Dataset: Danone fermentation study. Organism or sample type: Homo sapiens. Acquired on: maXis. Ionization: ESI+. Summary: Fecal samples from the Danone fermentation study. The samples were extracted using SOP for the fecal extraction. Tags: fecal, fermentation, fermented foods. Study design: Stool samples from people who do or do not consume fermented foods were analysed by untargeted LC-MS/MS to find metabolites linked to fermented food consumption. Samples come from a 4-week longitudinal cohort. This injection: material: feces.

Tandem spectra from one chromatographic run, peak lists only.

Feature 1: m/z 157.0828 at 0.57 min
157.0835	1.00
85.0658	0.08
137.0457	0.08
96.0651	0.07
124.9996	0.06
136.9158	0.05
115.9624	0.05
154.0813	0.05
97.0990	0.04
139.0743	0.04

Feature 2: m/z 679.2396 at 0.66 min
365.1370	1.00
337.1041	0.84
366.1403	0.29
338.1109	0.15
367.1442	0.09
423.5134	0.07
593.8573	0.07
337.0694	0.06
431.1138	0.06
478.1096	0.06
481.0602	0.06
184.0938	0.05
540.0516	0.05
293.1315	0.05
390.9413	0.05
439.0998	0.05
279.0231	0.05
368.9720	0.05
553.1677	0.05
364.1228	0.04
290.0178	0.04
532.0612	0.04
100.8616	0.04
381.0065	0.04
525.7646	0.04
583.1483	0.04
589.0956	0.04
677.2570	0.04
264.2103	0.04
389.0975	0.04
434.9696	0.04
456.1222	0.04
543.0211	0.04
546.0476	0.04
548.8693	0.04
676.9753	0.04

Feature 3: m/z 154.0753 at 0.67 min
154.0758	1.00
134.0590	0.21
120.0219	0.16
140.0537	0.16
114.0438	0.16
112.0762	0.12
121.0470	0.12
134.0260	0.11
151.0381	0.11
118.0285	0.09
113.9647	0.09
133.0471	0.09
107.0892	0.08
105.0396	0.08
131.9788	0.07
100.0767	0.07
97.0639	0.06
112.9896	0.05

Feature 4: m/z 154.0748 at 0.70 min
154.0754	1.00
114.0442	0.35
105.0390	0.16
93.0328	0.13
123.0378	0.11
113.9625	0.09
134.9409	0.08
151.0232	0.08
96.0350	0.07
149.0110	0.07
131.9706	0.07
134.9752	0.06
133.0210	0.06
93.0686	0.06
111.0266	0.05
111.0436	0.05
137.0664	0.05
127.0070	0.04
136.1063	0.04
136.0767	0.04

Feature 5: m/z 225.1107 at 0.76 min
225.1093	1.00
212.0632	0.12
159.9701	0.10
203.0290	0.10
154.9732	0.09
135.0236	0.08
179.0670	0.08
184.9682	0.08
186.9748	0.08
213.0305	0.08
117.9815	0.08
137.0239	0.08
81.0316	0.07
124.0725	0.07
181.1351	0.07
196.0032	0.07
133.0156	0.07
137.0915	0.07
149.0021	0.07
136.1165	0.06
147.0780	0.06
161.9613	0.06
174.0069	0.06
83.0822	0.06
122.0586	0.06
206.0692	0.06
98.0618	0.06
134.9447	0.06
154.9437	0.06
191.0131	0.06
185.0778	0.05
207.0999	0.05
205.0061	0.05
105.0460	0.05
126.0567	0.05
164.1114	0.05

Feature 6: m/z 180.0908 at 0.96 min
180.0923	1.00
171.0863	0.33
162.0794	0.15
143.1084	0.10
159.0079	0.09
97.9761	0.08
139.0167	0.08
171.0589	0.07
155.0390	0.07
118.0485	0.07
173.0464	0.07
173.0146	0.06
124.0472	0.06
123.0420	0.06
144.0512	0.06
83.0485	0.05
145.0212	0.05
177.0463	0.05
147.0312	0.04

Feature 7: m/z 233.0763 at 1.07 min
233.0790	1.00
218.0726	0.18
209.0675	0.10
208.9538	0.09
105.0249	0.09
153.0650	0.09
217.0673	0.09
208.9993	0.08
178.9994	0.07
200.9984	0.06
131.0035	0.05
197.0474	0.05
211.0647	0.05
214.0166	0.05
215.0210	0.05
152.9664	0.05
154.0182	0.05
219.0439	0.04

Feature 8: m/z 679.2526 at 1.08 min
365.1353	1.00
337.1028	0.45
338.1117	0.17
366.1363	0.14
367.1506	0.07
337.0689	0.07
335.0243	0.05
248.1510	0.05
531.5619	0.05
490.8714	0.05
509.0519	0.05
600.9260	0.04
542.6890	0.04
205.9843	0.04
457.4231	0.04
258.8923	0.04
330.9845	0.04
489.0264	0.04
561.0085	0.04
366.7725	0.04
253.0475	0.03
380.9765	0.03
381.0975	0.03
545.2808	0.03
559.5317	0.03
490.7607	0.03
301.0845	0.03
305.9988	0.03
363.1646	0.03
477.0270	0.03
581.0085	0.03
312.1629	0.03
428.8315	0.03
537.7812	0.03
365.0348	0.03
386.8745	0.03

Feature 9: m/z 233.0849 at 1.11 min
215.0230	1.00
105.0325	0.66
215.0635	0.46
203.0924	0.42
211.0657	0.37
149.0724	0.36
214.0702	0.36
229.0319	0.35
163.0738	0.31
209.0609	0.31
95.0625	0.30
106.0375	0.29
214.1333	0.29
151.1139	0.26
202.0875	0.25
217.0729	0.25
214.8808	0.22
160.9915	0.20

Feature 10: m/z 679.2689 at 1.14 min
365.1335	1.00
337.1070	0.36
366.1458	0.15
338.1104	0.12
151.0367	0.05
482.1171	0.04
425.9086	0.04
256.0601	0.04
435.0105	0.04
365.0797	0.04
342.0234	0.04
137.0567	0.03
257.9542	0.03
367.1218	0.03
496.9115	0.03
382.0140	0.03
435.1315	0.03
548.1892	0.03
366.0932	0.03
372.0866	0.03
490.1329	0.03
624.0504	0.03
453.1376	0.03
487.4913	0.03
647.9006	0.03
544.9586	0.03
234.9825	0.03
339.1047	0.03
456.1154	0.02
650.6534	0.02
328.0293	0.02
346.9973	0.02
429.6909	0.02

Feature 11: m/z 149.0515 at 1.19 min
105.0343	1.00
92.8940	0.10
122.0172	0.09
108.0347	0.09
77.0403	0.08
96.0876	0.08
146.0295	0.08
121.9646	0.06
134.9823	0.06
135.1069	0.06

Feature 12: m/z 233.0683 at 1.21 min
105.0327	1.00
215.0240	0.87
197.0075	0.68
210.9957	0.58
161.9903	0.55
195.0757	0.55
163.0704	0.51
175.1147	0.47
209.0309	0.45
163.0448	0.43
144.9933	0.36
101.0916	0.34
212.9608	0.34
152.9528	0.32
163.0272	0.32

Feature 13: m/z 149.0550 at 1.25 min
149.0586	1.00
105.0336	0.16
95.0487	0.05
86.0215	0.03
136.1061	0.03
141.0921	0.03
117.0500	0.02
137.0132	0.02
82.0745	0.02
133.1003	0.02
113.9622	0.02
135.1028	0.02

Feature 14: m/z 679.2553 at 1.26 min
365.1367	1.00
337.1052	0.69
366.1410	0.21
338.1126	0.16
367.1524	0.08
593.1722	0.07
410.4720	0.07
369.0169	0.06
668.0790	0.06
149.0574	0.06
234.9129	0.06
525.5891	0.06
606.0562	0.05
635.3823	0.05
115.9561	0.05
460.3543	0.05
180.0179	0.05
219.0829	0.05
426.0448	0.05
285.0086	0.04
551.0670	0.04
529.8477	0.04
531.1354	0.04
164.0809	0.04
641.1129	0.04
554.0090	0.04
674.8702	0.04
338.0738	0.03
389.0235	0.03
454.1130	0.03
519.1163	0.03
583.7844	0.03

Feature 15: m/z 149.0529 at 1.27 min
105.0343	1.00
132.0044	0.15
91.0542	0.11
78.9920	0.09

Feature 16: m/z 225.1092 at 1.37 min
225.1084	1.00
216.0347	0.15
127.1122	0.09
199.0043	0.09
207.9850	0.09
195.0093	0.08
202.9776	0.08
117.9688	0.08
184.9594	0.08
180.0715	0.07
207.1037	0.07
200.9680	0.07
214.0471	0.06
126.0551	0.06
165.0956	0.06
179.0205	0.06
156.9493	0.06
207.1278	0.05

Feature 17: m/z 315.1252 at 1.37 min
149.0592	1.00
150.0617	0.15
105.0339	0.11
216.1265	0.03

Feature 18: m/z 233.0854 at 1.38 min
209.0688	1.00
205.0853	0.66
102.0549	0.58
135.0449	0.55
109.1017	0.48
194.1059	0.48
213.9968	0.48
105.0338	0.47
193.0765	0.47
209.2508	0.47
224.0892	0.45
84.0812	0.44
141.9668	0.44
168.9445	0.37
215.0295	0.34
191.9776	0.32
197.1079	0.31
163.9647	0.29
202.1082	0.29
119.0848	0.27
118.0675	0.26

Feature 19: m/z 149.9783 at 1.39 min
149.9771	1.00
105.0341	0.66
132.0026	0.28
115.0101	0.14
122.0293	0.13
138.9574	0.12
146.0313	0.11
124.0165	0.10
113.9409	0.09
122.0713	0.09
127.0043	0.09
105.9615	0.09
117.9633	0.07

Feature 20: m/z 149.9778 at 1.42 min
105.0350	1.00
149.9756	0.90
106.0365	0.15
99.0017	0.09
77.0394	0.09
105.0034	0.08
132.0867	0.08
140.0289	0.07

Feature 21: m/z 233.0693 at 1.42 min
185.1391	1.00
209.0620	0.98
105.0331	0.92
229.9668	0.67
211.0693	0.61
163.0295	0.59
179.0027	0.57
200.9230	0.49
151.0624	0.47
160.0785	0.47
181.0436	0.43
124.9989	0.41
149.0732	0.41
181.0120	0.41
201.0391	0.39
186.0850	0.33

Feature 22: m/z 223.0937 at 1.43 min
223.0956	1.00
105.0323	0.17
156.0104	0.09
202.1128	0.09
156.9742	0.08
151.1172	0.08
204.1418	0.08
207.9442	0.08
139.9657	0.07
195.1183	0.06
116.9741	0.06
136.9880	0.05
141.9599	0.05
140.9841	0.04

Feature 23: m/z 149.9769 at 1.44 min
105.0329	1.00
149.9766	0.74
106.0378	0.31
135.1038	0.17
132.0031	0.11
104.0053	0.09
138.0232	0.09
123.0393	0.07
89.0567	0.07
140.9425	0.06
80.9931	0.06

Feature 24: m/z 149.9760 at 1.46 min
149.9789	1.00
105.0321	0.82
122.0222	0.30
136.1079	0.14
105.9631	0.11
135.1069	0.11
88.0140	0.10
131.0028	0.09
89.0600	0.09
134.9498	0.07

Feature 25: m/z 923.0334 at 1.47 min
789.9898	1.00
677.9752	0.61
247.9319	0.40
565.9550	0.22
453.9490	0.20
250.9117	0.17
341.9364	0.17
657.9622	0.16
678.9722	0.15
321.9256	0.14
791.0032	0.14
256.9660	0.14
433.9389	0.13
545.9572	0.12
462.0014	0.11
299.9282	0.11
431.9497	0.11
291.9402	0.11
675.9857	0.11
248.9029	0.10
563.9743	0.10
301.9172	0.10
434.9526	0.09
583.9799	0.08
566.9637	0.08
234.9607	0.08
249.9250	0.08
454.9573	0.08
230.9239	0.08
317.9322	0.08
496.8121	0.07
698.0770	0.07
229.9265	0.07
475.7594	0.07
237.9538	0.07
339.9366	0.07

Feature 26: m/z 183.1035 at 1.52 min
183.1018	1.00
165.0905	0.22
125.0592	0.16
159.9646	0.12
131.9738	0.10
97.9691	0.09
177.9809	0.06
127.0723	0.06
143.9510	0.06
95.0853	0.06
125.9639	0.06
141.9560	0.05
174.9743	0.05
111.0790	0.05
141.9348	0.05
147.0748	0.04
155.1130	0.04
167.1093	0.04
81.0708	0.04
93.0680	0.04
79.0513	0.04
127.9753	0.04
130.9782	0.04
125.0986	0.04
89.0410	0.04
113.9618	0.04
161.9642	0.04
85.0637	0.03
137.0916	0.03

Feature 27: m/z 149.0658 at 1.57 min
105.0337	1.00
118.0010	0.10
147.0127	0.09
105.1015	0.09
131.9737	0.07
135.0845	0.07
88.0225	0.07
125.0024	0.07
116.9664	0.06

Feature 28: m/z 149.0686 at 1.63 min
105.0346	1.00
135.1016	0.33
139.0600	0.21
122.0218	0.12

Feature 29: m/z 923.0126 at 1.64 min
923.0149	1.00
789.9907	0.70
677.9771	0.36
321.9280	0.32
565.9650	0.26
247.9348	0.19
319.9339	0.11
245.9328	0.10
678.9879	0.10
790.9936	0.10
453.9519	0.09
433.9433	0.07
250.9143	0.07
185.9479	0.07
248.9198	0.07
583.9760	0.06
229.9217	0.06
566.9426	0.06
175.9891	0.05
677.9307	0.05
228.9291	0.05
403.9427	0.05
679.9698	0.05
274.9807	0.05
299.9291	0.05
545.9666	0.05
337.9426	0.05
675.9641	0.05
258.9550	0.05
543.9599	0.05
235.9691	0.04
701.8206	0.04
411.0027	0.04
246.9199	0.04
341.9435	0.04
456.9384	0.04

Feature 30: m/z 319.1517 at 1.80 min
277.1315	1.00
277.0964	0.37
101.0602	0.33
267.1203	0.32
216.0361	0.29
271.0682	0.28
302.1144	0.28
259.1205	0.27
317.2079	0.27
149.0591	0.26
154.0850	0.24
226.1632	0.24
285.1243	0.24
259.0840	0.23
283.1721	0.23
290.0013	0.23
303.1355	0.23
234.9074	0.22
241.0616	0.22
277.0558	0.22
100.1018	0.21
184.9784	0.20
233.0752	0.19
151.0519	0.18
309.1089	0.18
186.1009	0.18
255.1611	0.18
297.0567	0.18
304.1208	0.18
151.0397	0.17
204.0346	0.17
230.1133	0.17
261.1231	0.17
284.9778	0.17
203.0805	0.16
258.1235	0.16

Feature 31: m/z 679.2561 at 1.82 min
365.1349	1.00
337.1044	0.49
366.1435	0.17
338.1101	0.08
367.1479	0.06
191.8751	0.05
594.1018	0.05
454.2910	0.04
534.5320	0.04
246.0671	0.04
632.5667	0.04
303.9739	0.04
337.0611	0.04
227.0735	0.04
337.3371	0.04
197.0412	0.04
447.0974	0.03
487.0916	0.03
337.8873	0.03
403.1324	0.03
488.7780	0.03
308.0018	0.03
361.0363	0.03
372.8896	0.03
519.1938	0.03
522.7925	0.03
651.6819	0.03
185.0224	0.03
231.9811	0.03
239.1214	0.03
289.0831	0.03
225.0658	0.03
284.0259	0.03
297.0264	0.03
485.0785	0.03
401.0756	0.03

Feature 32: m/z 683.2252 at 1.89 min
337.1055	1.00
365.1378	0.49
366.1376	0.43
338.1121	0.21
339.1120	0.13
335.0978	0.12
334.0087	0.10
185.0367	0.10
350.1064	0.09
553.0042	0.09
580.0978	0.08
663.1840	0.08
285.0707	0.08
650.0811	0.08
430.1315	0.07
482.0953	0.07
582.5886	0.07
379.0875	0.07
558.0779	0.07
640.1127	0.07
581.7111	0.07
298.0570	0.06
376.0755	0.06
475.9960	0.06
317.0442	0.06
429.9755	0.06
457.0703	0.06
163.0784	0.05
180.0067	0.05
390.7884	0.05
473.5503	0.05
596.1221	0.05
368.1479	0.05
125.0554	0.05
519.1043	0.05
539.0884	0.05

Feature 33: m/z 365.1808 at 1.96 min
347.1674	1.00
348.1711	0.26
178.9947	0.22
166.0776	0.21
199.0586	0.21
167.0670	0.21
265.0680	0.21
265.0109	0.20
223.0660	0.19
168.0728	0.19
149.0611	0.17
272.0478	0.17
363.1565	0.17
150.9707	0.17
163.0365	0.17
197.0074	0.17
275.7263	0.15
330.9724	0.15
170.1044	0.13
183.0267	0.13
215.0093	0.13
238.0389	0.13
242.9919	0.13
143.0332	0.13
245.2515	0.13
251.1306	0.13
320.2523	0.12
291.0176	0.11
318.1165	0.11
321.2156	0.11

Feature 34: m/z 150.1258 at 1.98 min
150.1263	1.00
105.0327	0.39
135.1051	0.28
99.0040	0.12
131.0373	0.09
139.0222	0.09
123.0272	0.08
88.0096	0.07
128.0205	0.06
86.9919	0.05
122.0083	0.05
132.0060	0.04
146.9778	0.04

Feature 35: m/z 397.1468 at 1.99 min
397.1431	1.00
209.0714	0.17
179.0034	0.13
234.0849	0.13
337.1141	0.13
316.0871	0.11
342.0990	0.10
366.0161	0.09
220.9103	0.08
351.1221	0.08
215.0262	0.08
206.1322	0.08
291.0253	0.08
155.0493	0.07
193.0580	0.07
378.2094	0.07
293.0552	0.06
179.0678	0.06
227.0155	0.06
233.0383	0.06
261.0041	0.06
295.0437	0.06
321.1282	0.06
361.1537	0.06
362.0513	0.06
257.0188	0.06
262.9717	0.06
304.0230	0.06
380.1158	0.06
395.1118	0.06
189.1292	0.06
222.1081	0.06
211.0837	0.05
247.0500	0.05
284.0302	0.05
384.6775	0.05

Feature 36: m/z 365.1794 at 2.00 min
347.1699	1.00
167.0671	0.43
337.0518	0.24
349.1729	0.24
283.0982	0.23
265.3084	0.18
270.1353	0.17
217.0994	0.16
182.0821	0.16
191.0271	0.15
363.1673	0.14
161.9987	0.14
348.1710	0.13
362.7072	0.13
105.0295	0.13
123.0436	0.13
238.0862	0.13
245.0370	0.13
124.0386	0.12
167.9710	0.12
245.1185	0.12
220.0942	0.11
236.0080	0.11
245.0150	0.11
219.0602	0.11
222.9935	0.11
237.0427	0.10
319.1857	0.09
347.1292	0.09
294.0995	0.08
362.2260	0.08

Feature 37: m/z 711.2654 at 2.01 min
397.1486	1.00
366.1392	0.26
365.1295	0.22
337.1042	0.11
274.0392	0.11
337.0821	0.11
397.0480	0.11
406.3416	0.10
470.5762	0.09
398.1501	0.09
491.9966	0.08
608.3973	0.08
336.1353	0.08
399.1523	0.07
541.0914	0.07
680.2120	0.07
409.1179	0.07
506.1629	0.07
648.2516	0.07
666.4465	0.07
234.0818	0.07
457.6717	0.07
460.4649	0.07
475.1564	0.07
663.2470	0.07
277.0985	0.06
535.0306	0.06
569.5677	0.06
330.0438	0.06
470.1864	0.06
704.1249	0.06
235.0981	0.06
254.0677	0.06
498.9086	0.06
515.1808	0.06
83.0499	0.05

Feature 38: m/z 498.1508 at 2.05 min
185.0802	1.00
498.1509	0.41
133.0496	0.20
186.0840	0.17
281.0992	0.17
154.0616	0.14
87.0452	0.13
317.1247	0.10
347.1320	0.08
153.0527	0.08
299.1125	0.08
317.0875	0.07
209.0896	0.07
97.0262	0.07
197.0851	0.07
259.9650	0.07
277.0737	0.07
248.2835	0.06
289.0824	0.06
368.0788	0.06
311.1116	0.06
251.1212	0.06
343.0817	0.06
115.0208	0.05
167.0734	0.05
296.1003	0.05
426.1496	0.05
187.0839	0.05
268.1609	0.05
195.0586	0.05
227.0934	0.05
251.0776	0.05
338.1031	0.05
396.7986	0.05
128.1069	0.05
179.0632	0.05

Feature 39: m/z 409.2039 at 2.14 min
409.2044	1.00
391.2007	0.20
392.2009	0.13
391.1531	0.07
407.0695	0.06
274.1200	0.06
362.0258	0.06
223.0378	0.06
267.9734	0.06
197.0772	0.05
217.0324	0.05
274.0587	0.05
177.1015	0.05
241.0743	0.05
359.1358	0.05
367.1011	0.05
367.1535	0.05
383.9519	0.05
222.0752	0.05
311.0252	0.05
326.3742	0.05
342.1049	0.05
382.1120	0.05
239.0880	0.05
339.2240	0.05
389.1122	0.05
185.1152	0.04
200.0701	0.04
366.1062	0.04
98.9748	0.04
100.9949	0.04
198.1249	0.04
163.0789	0.04
167.1031	0.04
256.0882	0.04
293.0849	0.04

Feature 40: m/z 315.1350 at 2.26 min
149.0596	1.00
150.0630	0.15
105.0344	0.13
